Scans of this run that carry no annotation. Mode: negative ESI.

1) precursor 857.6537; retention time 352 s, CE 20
- LARGE (25-100%): 489.3113 280.2329 353.3456 770.5931 798.5083 769.5677

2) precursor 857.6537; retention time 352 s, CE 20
- LARGE (25-100%): 857.6467 153.0001 518.3771 748.6347
- MEDIUM (5-25%): 353.3301 577.2747 311.2950 395.3886 601.9807 353.3574

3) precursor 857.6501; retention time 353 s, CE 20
- LARGE (25-100%): 353.3057 353.3431 769.5966 791.5300 277.2104 279.2225 800.5969 255.2359 797.5803 489.3449

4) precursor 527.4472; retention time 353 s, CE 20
- LARGE (25-100%): 527.4471
- MEDIUM (5-25%): 145.0287 118.0414
- SMALL (0-5%): 163.0398 117.0283 119.0479 146.0336 117.0379 119.1551 162.0323

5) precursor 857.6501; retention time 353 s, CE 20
- LARGE (25-100%): 770.5636 857.6385 312.2881 152.9980 367.3637
- MEDIUM (5-25%): 152.9891 354.3560 489.3393 353.3489 797.5765

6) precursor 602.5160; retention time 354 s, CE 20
- LARGE (25-100%): 602.5165 451.4490 150.0555
- MEDIUM (5-25%): 452.4578 122.0587 125.0157 453.4519 149.0465 132.0416
- SMALL (0-5%): 125.0258

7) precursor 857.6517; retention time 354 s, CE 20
- LARGE (25-100%): 353.3462 152.9971 772.5991
- MEDIUM (5-25%): 508.3250 367.3576 507.3361 489.3298 415.2086 770.5858

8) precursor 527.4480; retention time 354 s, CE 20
- LARGE (25-100%): 527.4479
- MEDIUM (5-25%): 145.0298 118.0417 119.0486
- SMALL (0-5%): 117.0359 163.0394 146.0304 162.0295 117.0292 162.0421

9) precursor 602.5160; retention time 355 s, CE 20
- LARGE (25-100%): 602.5165 150.0543 451.4495 125.0237
- MEDIUM (5-25%): 452.4562 122.0621 151.0554 475.4553 150.1082 453.4469

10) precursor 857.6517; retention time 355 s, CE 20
- LARGE (25-100%): 354.3447 770.6335 769.5677
- MEDIUM (5-25%): 784.5692 279.2343 416.7910 139.0067 353.3412 490.3717 783.5425

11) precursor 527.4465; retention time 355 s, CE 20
- LARGE (25-100%): 527.4488
- MEDIUM (5-25%): 145.0244 118.0426 163.0314
- SMALL (0-5%): 163.0402 146.0287 117.0337 119.0490 290.0561 147.0349

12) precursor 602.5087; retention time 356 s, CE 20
- LARGE (25-100%): 125.0232 602.5054 150.0605 451.4495 122.0605
- MEDIUM (5-25%): 475.4608 151.0624 148.0413 451.4947 168.0723

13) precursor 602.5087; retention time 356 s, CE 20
- LARGE (25-100%): 125.0263 150.0533 451.4500 475.4541
- MEDIUM (5-25%): 122.0600 168.0660 476.4504 150.0659 148.0395 515.5014

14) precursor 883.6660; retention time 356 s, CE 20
- LARGE (25-100%): 833.6380 883.6685 101.8840 101.0217 871.6404 857.6584 802.5497 480.4424 824.5825 856.6258

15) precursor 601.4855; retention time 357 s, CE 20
- LARGE (25-100%): 125.0241 150.0552
- MEDIUM (5-25%): 601.4789 475.4541 122.0599 121.0213 476.4480 452.4289 149.0210 167.0334

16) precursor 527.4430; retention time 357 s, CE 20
- LARGE (25-100%): 527.4473
- MEDIUM (5-25%): 145.0260 119.0461
- SMALL (0-5%): 163.0401 118.0380 162.0418 118.0486 472.9761 162.0306 119.0586

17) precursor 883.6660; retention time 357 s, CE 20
- LARGE (25-100%): 279.2253 279.2425 798.5919 536.4024
- MEDIUM (5-25%): 883.6584 277.2275

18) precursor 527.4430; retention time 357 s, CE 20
- LARGE (25-100%): 527.4473
- MEDIUM (5-25%): 145.0343 145.0236
- SMALL (0-5%): 118.0397 146.0297 162.0338 483.4841 118.0507 117.0268 120.9142

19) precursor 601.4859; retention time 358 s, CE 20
- LARGE (25-100%): 125.0245
- MEDIUM (5-25%): 476.4528 150.0565 475.4554 451.4477 452.4615 167.0519 601.4859
- SMALL (0-5%): 126.0293 166.0444

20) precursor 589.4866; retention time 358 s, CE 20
- LARGE (25-100%): 125.0300

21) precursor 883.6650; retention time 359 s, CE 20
- LARGE (25-100%): 883.6667 231.2357 279.2389 381.3495 280.2261 519.1985 306.2044 153.0008 278.2196 368.3514

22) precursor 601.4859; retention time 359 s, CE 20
- LARGE (25-100%): 125.0261 150.0595
- MEDIUM (5-25%): 475.4557 451.4507 599.5490
- SMALL (0-5%): 476.4595 480.5021 148.0452 477.4602

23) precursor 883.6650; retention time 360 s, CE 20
- LARGE (25-100%): 279.2250 382.3779 280.2463 381.3818 279.2452 280.2313 101.0296 119.0290 395.3970 152.9964

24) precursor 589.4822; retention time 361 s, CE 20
- LARGE (25-100%): 199.1323

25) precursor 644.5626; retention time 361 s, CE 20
- LARGE (25-100%): 599.5530

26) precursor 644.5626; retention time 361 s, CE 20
- LARGE (25-100%): 329.8146

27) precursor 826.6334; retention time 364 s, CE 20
- LARGE (25-100%): 279.2345 826.6347 367.3612
- MEDIUM (5-25%): 280.2350 564.4102 280.2109
- SMALL (0-5%): 368.3685 369.3716 196.0419

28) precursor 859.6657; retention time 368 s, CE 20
- LARGE (25-100%): 859.6676
- MEDIUM (5-25%): 180.1304 255.2259 509.3654 438.4669

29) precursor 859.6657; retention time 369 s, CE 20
- LARGE (25-100%): 266.9345 279.2409 417.2326

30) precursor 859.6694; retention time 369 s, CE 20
- LARGE (25-100%): 492.3489 316.6706 301.2567 508.3667

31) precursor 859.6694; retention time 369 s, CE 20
- LARGE (25-100%): 772.5804 859.6641 279.2140 255.2379 417.2520 254.8100

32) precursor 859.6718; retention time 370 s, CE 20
- LARGE (25-100%): 859.6640 849.6382 137.0116 118.9211
- MEDIUM (5-25%): 842.5897 822.6309 850.6365 811.6335

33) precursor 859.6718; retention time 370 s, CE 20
- LARGE (25-100%): 108.3190 272.3964

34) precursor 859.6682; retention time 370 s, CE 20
- LARGE (25-100%): 124.0655 489.3337 222.8587 280.2251 132.0451 770.5905 163.8037 376.1065

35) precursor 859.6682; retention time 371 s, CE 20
- LARGE (25-100%): 859.6638
- MEDIUM (5-25%): 280.2321 581.1578

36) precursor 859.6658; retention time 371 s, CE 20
- LARGE (25-100%): 859.6562 749.2520
- MEDIUM (5-25%): 382.1927 807.6295 793.6327 851.6540 775.6160 282.8798 291.3153 850.6452

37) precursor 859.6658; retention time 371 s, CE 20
- LARGE (25-100%): 859.6694 255.2386 259.2174
- MEDIUM (5-25%): 259.3216 602.9643 797.6239 497.1537 771.5428 798.5875

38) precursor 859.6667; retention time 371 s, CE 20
- LARGE (25-100%): 255.2569 859.6650 339.3185 355.3307

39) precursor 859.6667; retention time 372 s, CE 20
- LARGE (25-100%): 280.2315 859.6589

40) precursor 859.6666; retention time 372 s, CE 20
- LARGE (25-100%): 859.6726 167.1442 771.6972
- MEDIUM (5-25%): 796.6496 434.7202 457.6728 795.6558 827.6530 804.4585 219.9379

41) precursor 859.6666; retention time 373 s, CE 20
- LARGE (25-100%): 279.2218 153.8667
- MEDIUM (5-25%): 353.3420 797.9379

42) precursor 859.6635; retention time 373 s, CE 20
- LARGE (25-100%): 490.5633 490.3214 431.1728 629.7075 798.5742 279.2414

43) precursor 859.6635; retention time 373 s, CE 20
- LARGE (25-100%): 255.2222 859.6734 141.9769 255.1897 802.6830 116.1589 128.8933

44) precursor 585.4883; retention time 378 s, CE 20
- LARGE (25-100%): 585.4907 570.4630
- MEDIUM (5-25%): 571.4719 133.0332 570.6085 134.0325 178.0220 572.4660 480.4879
- SMALL (0-5%): 234.0875

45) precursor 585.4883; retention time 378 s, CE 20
- LARGE (25-100%): 585.4942 570.4597 387.2458
- MEDIUM (5-25%): 571.4710 133.0281 177.0154 572.4771 479.4810
- SMALL (0-5%): 178.0327 480.4836

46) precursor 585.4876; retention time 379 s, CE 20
- LARGE (25-100%): 585.4819 570.4665 571.4669
- MEDIUM (5-25%): 133.0318 572.4724 479.4696
- SMALL (0-5%): 177.0196 527.4053 485.3684 359.2183

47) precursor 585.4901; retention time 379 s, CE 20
- LARGE (25-100%): 585.4880 570.4634 571.4658
- MEDIUM (5-25%): 133.0290 479.4937 572.4653 480.4732
- SMALL (0-5%): 177.0216 161.0568 485.3542

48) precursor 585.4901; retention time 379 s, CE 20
- LARGE (25-100%): 585.4860 570.4599 571.4649
- MEDIUM (5-25%): 479.4887 133.0306 177.0204 572.4669
- SMALL (0-5%): 480.5027 478.7287 373.2452

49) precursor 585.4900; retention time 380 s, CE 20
- LARGE (25-100%): 585.4862 570.4673 571.4724
- MEDIUM (5-25%): 479.4873 480.4871 133.0272 572.4816 572.6078
- SMALL (0-5%): 134.0443 570.7255

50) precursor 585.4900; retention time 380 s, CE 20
- LARGE (25-100%): 585.4888 570.4699
- MEDIUM (5-25%): 571.4728 133.0321 480.4829 479.4803 177.0194 178.0211
- SMALL (0-5%): 570.5215 429.2991

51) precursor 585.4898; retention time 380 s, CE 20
- LARGE (25-100%): 585.4876 570.4658 571.4627
- MEDIUM (5-25%): 133.0286 479.4821 480.4472 134.0409 480.4821 178.0174 572.4659

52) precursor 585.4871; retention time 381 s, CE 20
- LARGE (25-100%): 585.4877 570.4662 571.4672
- MEDIUM (5-25%): 479.4861 177.0234 133.0270 480.4772 175.0409
- SMALL (0-5%): 572.4650 479.4554

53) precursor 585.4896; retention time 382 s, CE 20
- LARGE (25-100%): 585.4887 570.4712 571.4636
- MEDIUM (5-25%): 479.4818 572.4796 133.0314 359.2130 570.6836 571.0739
- SMALL (0-5%): 480.4743

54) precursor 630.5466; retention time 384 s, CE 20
- LARGE (25-100%): 630.5455 479.4844 150.0570 480.4892
- MEDIUM (5-25%): 122.0520 600.5436 168.0693 122.0657 125.0238 481.4577

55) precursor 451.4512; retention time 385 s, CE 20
- LARGE (25-100%): 451.4512
- SMALL (0-5%): 433.4521

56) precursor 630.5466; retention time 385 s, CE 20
- LARGE (25-100%): 630.5404 479.4860 150.0580 480.4852
- MEDIUM (5-25%): 122.0578 150.0448 125.0257 168.0674 503.4769
- SMALL (0-5%): 600.5026

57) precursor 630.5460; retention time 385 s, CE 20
- LARGE (25-100%): 630.5430 479.4791 150.0556 480.4869
- MEDIUM (5-25%): 125.0243 122.0578 600.5365 481.4860 150.1358
- SMALL (0-5%): 166.0618

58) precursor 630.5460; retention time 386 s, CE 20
- LARGE (25-100%): 630.5414 150.0559 479.4798
- MEDIUM (5-25%): 480.4832 122.0600 168.0662 479.7145 125.0263 503.4774
- SMALL (0-5%): 132.0462

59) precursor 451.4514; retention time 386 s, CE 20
- LARGE (25-100%): 451.4515
- SMALL (0-5%): 451.3493

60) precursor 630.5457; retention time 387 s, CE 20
- LARGE (25-100%): 630.5452 150.0553 479.4803 125.0256
- MEDIUM (5-25%): 480.4820 122.0619 125.0380 135.0251 600.7247 151.0573

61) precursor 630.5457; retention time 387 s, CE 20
- LARGE (25-100%): 630.5439 150.0565 479.4846 125.0262 480.4900
- MEDIUM (5-25%): 122.0642 151.0598 168.0623 504.5035 481.5010

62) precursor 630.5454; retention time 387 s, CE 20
- LARGE (25-100%): 630.5462 150.0582 479.4874
- MEDIUM (5-25%): 125.0244 122.0617 480.4941 481.5190 168.0477 148.0439 122.9205

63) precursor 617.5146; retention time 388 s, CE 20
- LARGE (25-100%): 617.5556

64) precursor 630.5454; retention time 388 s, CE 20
- LARGE (25-100%): 630.5474 150.0552 479.4785
- MEDIUM (5-25%): 125.0233 480.4884 503.4713 122.0599 151.0562 148.0391 125.0687

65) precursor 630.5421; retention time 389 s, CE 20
- LARGE (25-100%): 150.0573 479.4880
- MEDIUM (5-25%): 122.0597 480.4942 125.0286 125.0184 503.4712 503.5038 479.5489
- SMALL (0-5%): 479.4269

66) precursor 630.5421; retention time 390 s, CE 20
- LARGE (25-100%): 630.5482 479.4881 150.0571
- MEDIUM (5-25%): 480.4806 150.0458 151.0578 168.0667 122.0568 570.5500 125.0227

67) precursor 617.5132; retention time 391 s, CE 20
- LARGE (25-100%): 616.5135

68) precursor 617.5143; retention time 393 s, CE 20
- LARGE (25-100%): 451.4799

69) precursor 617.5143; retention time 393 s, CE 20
- LARGE (25-100%): 570.5340

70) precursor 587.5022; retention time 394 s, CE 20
- LARGE (25-100%): 587.5040 543.5170
- MEDIUM (5-25%): 544.5161
- SMALL (0-5%): 503.4702 545.5196 504.4893 546.5059 125.0267 502.5078 569.4988

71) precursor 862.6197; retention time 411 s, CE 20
- LARGE (25-100%): 862.6178
- MEDIUM (5-25%): 830.6133
- SMALL (0-5%): 303.0890 521.2916 284.1353 541.6339 257.0886 426.1866 590.3387 384.1744

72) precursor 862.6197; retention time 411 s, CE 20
- LARGE (25-100%): 862.6168
- SMALL (0-5%): 385.1688 325.1578 453.2265 828.6270 316.1045 734.5475 317.1155 829.6465 404.0834

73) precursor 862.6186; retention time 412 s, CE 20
- LARGE (25-100%): 862.6221
- SMALL (0-5%): 263.0653 828.6304 317.1178 829.6364 242.1044 467.2430 361.0683 284.1290 316.1005

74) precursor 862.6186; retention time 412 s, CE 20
- LARGE (25-100%): 862.6198
- SMALL (0-5%): 385.1751 284.1268 403.0470 217.0583 285.1309 829.6824 521.3112 520.2997 802.6083

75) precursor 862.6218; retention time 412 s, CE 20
- LARGE (25-100%): 862.6173
- SMALL (0-5%): 453.2254 386.1847 242.0848 317.0991 385.1720 263.0601 282.1118 453.2594 538.3000

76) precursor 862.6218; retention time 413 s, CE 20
- LARGE (25-100%): 862.6214
- SMALL (0-5%): 828.6303 263.0657 326.1640 453.2355 283.1170 242.0843 284.1252 454.2443 252.0932

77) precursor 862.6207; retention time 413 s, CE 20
- LARGE (25-100%): 862.6170
- MEDIUM (5-25%): 848.6746
- SMALL (0-5%): 656.2250 522.3058 453.2400 263.0674 657.4139 283.1178 242.0839 604.3939

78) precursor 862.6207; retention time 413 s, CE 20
- LARGE (25-100%): 862.6214
- SMALL (0-5%): 317.1000 453.2393 230.0826 316.1010 258.0978 817.7075 283.1235 847.6140 327.1487

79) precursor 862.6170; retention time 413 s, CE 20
- LARGE (25-100%): 862.6163
- SMALL (0-5%): 613.2669 453.2481 521.3081 465.2961 326.1485 613.3311 386.1694 385.1749 463.2979

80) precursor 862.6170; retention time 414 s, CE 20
- LARGE (25-100%): 862.6206
- SMALL (0-5%): 462.2880 829.6451 283.1335 284.1358 453.2383 828.6333 319.0969 230.0866 242.0757

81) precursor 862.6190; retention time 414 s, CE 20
- LARGE (25-100%): 862.6179
- SMALL (0-5%): 386.1667 317.1073 454.2398 326.1720 385.1784 313.7668 263.0728 582.8677 802.5859

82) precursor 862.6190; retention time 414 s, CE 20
- LARGE (25-100%): 862.6119
- MEDIUM (5-25%): 450.3301
- SMALL (0-5%): 263.0652 242.0719 283.1184 829.6454 416.7677 589.3624 521.2947 316.1018

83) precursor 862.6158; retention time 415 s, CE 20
- LARGE (25-100%): 862.6134
- MEDIUM (5-25%): 723.6085
- SMALL (0-5%): 351.2027 521.2853 296.1281 217.0717 317.1011 423.8372 242.0791 385.1611

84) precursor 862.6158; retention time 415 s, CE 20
- LARGE (25-100%): 862.6257
- SMALL (0-5%): 522.3008 263.0620 521.2954 260.0970 258.1088 240.0867 284.1163 257.0905 285.2255

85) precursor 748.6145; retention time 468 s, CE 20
- LARGE (25-100%): 748.6132
- MEDIUM (5-25%): 149.0621 460.3266
- SMALL (0-5%): 203.1106 150.0624 189.0901 256.1461 271.1662 188.0835 543.4127

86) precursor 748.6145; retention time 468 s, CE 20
- LARGE (25-100%): 748.6133
- MEDIUM (5-25%): 256.1444 271.1744 149.0608
- SMALL (0-5%): 188.0847 339.2297 244.1385 340.2473 203.1025 366.6733

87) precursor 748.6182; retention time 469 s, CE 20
- LARGE (25-100%): 748.6128
- MEDIUM (5-25%): 339.2401 149.0552
- SMALL (0-5%): 188.0828 189.0814 272.1890 256.1479 149.0689 202.0986 256.1337

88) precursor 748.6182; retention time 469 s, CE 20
- LARGE (25-100%): 748.6113
- MEDIUM (5-25%): 203.1104 149.0611
- SMALL (0-5%): 188.0856 189.0807 271.1762 241.1326 408.3137 730.5738 543.4127

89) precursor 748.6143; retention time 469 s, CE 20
- LARGE (25-100%): 748.6160
- MEDIUM (5-25%): 149.0615 408.3025
- SMALL (0-5%): 271.1696 202.0995 477.3631 339.2314 404.7928 188.0862 270.1757

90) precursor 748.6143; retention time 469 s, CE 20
- LARGE (25-100%): 748.6154
- MEDIUM (5-25%): 149.0608 188.0776 203.0928 202.0989
- SMALL (0-5%): 679.5332 189.0914 188.0964 256.1360 339.2218

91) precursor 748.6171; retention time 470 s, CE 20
- LARGE (25-100%): 748.6147
- MEDIUM (5-25%): 203.1087 149.0608 188.0855
- SMALL (0-5%): 339.2311 202.1037 187.0964 202.0854 186.0698 257.1468

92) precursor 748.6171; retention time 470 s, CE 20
- LARGE (25-100%): 748.6103
- MEDIUM (5-25%): 149.0558 188.0840
- SMALL (0-5%): 256.1462 202.1030 203.1098 150.0643 475.3559 339.2364 136.0506

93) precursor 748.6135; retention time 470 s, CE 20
- LARGE (25-100%): 748.6160
- MEDIUM (5-25%): 188.0905 149.0575
- SMALL (0-5%): 339.2234 149.0683 612.4625 136.0589 135.0438 597.4633 271.1635

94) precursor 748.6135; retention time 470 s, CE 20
- LARGE (25-100%): 748.6165
- MEDIUM (5-25%): 149.0650 407.3202 407.2930
- SMALL (0-5%): 188.0786 202.0921 339.2450 188.0914 271.1712 477.3749

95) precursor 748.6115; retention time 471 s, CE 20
- LARGE (25-100%): 748.6129
- MEDIUM (5-25%): 188.0874 202.0981 271.1718
- SMALL (0-5%): 149.0619 188.0745 545.4523 611.4916 339.2310 693.4702

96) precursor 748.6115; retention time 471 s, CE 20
- LARGE (25-100%): 748.6133
- MEDIUM (5-25%): 149.0571 188.0864
- SMALL (0-5%): 189.0978 202.1045 256.1419 407.3003 398.9892 257.1467 339.2264

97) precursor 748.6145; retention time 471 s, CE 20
- LARGE (25-100%): 748.6133
- MEDIUM (5-25%): 149.0564 149.0662 188.0854
- SMALL (0-5%): 324.2214 203.1066 475.3520 273.1841 270.1752 341.2511

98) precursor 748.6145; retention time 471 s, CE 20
- LARGE (25-100%): 748.6116
- MEDIUM (5-25%): 188.0789 202.1013 339.2319 149.0554
- SMALL (0-5%): 244.1480 407.2964 256.1351 136.0536 176.0746

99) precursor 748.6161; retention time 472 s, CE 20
- LARGE (25-100%): 748.6171
- MEDIUM (5-25%): 149.0569 149.1435 271.1737 323.1944 188.0857
- SMALL (0-5%): 341.2498 407.2938 611.4760 392.2448

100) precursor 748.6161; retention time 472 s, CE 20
- LARGE (25-100%): 748.6172
- MEDIUM (5-25%): 271.1718
- SMALL (0-5%): 188.0897 149.0555 137.0588 189.0861 339.2300 679.5701 475.3545 392.2605

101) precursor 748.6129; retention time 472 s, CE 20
- LARGE (25-100%): 748.6137
- SMALL (0-5%): 463.9808 256.1561 188.0779 149.0659 189.0976 285.1921 176.8387 231.1347 407.2920

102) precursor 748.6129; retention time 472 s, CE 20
- LARGE (25-100%): 748.6199
- MEDIUM (5-25%): 188.0883 149.0561
- SMALL (0-5%): 189.0838 339.2292 149.0718 190.1078 545.4384 408.2949 203.1195

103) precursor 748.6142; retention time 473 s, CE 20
- LARGE (25-100%): 748.6146
- MEDIUM (5-25%): 149.0610 228.1117 188.0960 256.1427
- SMALL (0-5%): 339.2347 188.0784 407.2875 162.0728 271.1827

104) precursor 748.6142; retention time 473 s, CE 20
- LARGE (25-100%): 748.6146
- MEDIUM (5-25%): 188.0893
- SMALL (0-5%): 202.1006 272.1861 203.1076 271.1699 256.1509 214.1020 171.0943 408.2570

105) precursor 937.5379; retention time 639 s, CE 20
- LARGE (25-100%): 937.5351
- MEDIUM (5-25%): 541.2094 891.5263 892.5465
- SMALL (0-5%): 436.0930 542.2123 526.1829 894.5211 541.2437 676.3588

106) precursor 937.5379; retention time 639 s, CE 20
- LARGE (25-100%): 937.5414 526.1783 541.2099 878.4922 892.5463 541.2553
- MEDIUM (5-25%): 527.1994 481.1962 613.2463 528.2002

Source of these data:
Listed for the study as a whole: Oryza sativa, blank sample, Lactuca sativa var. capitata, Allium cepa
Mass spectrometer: Waters Xevo G2 Q-Tof
This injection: cultivar: Fresh red; growth med: soil (promix and vermiculite); organism: Allium cepa; tissue: leaf, stem
Title: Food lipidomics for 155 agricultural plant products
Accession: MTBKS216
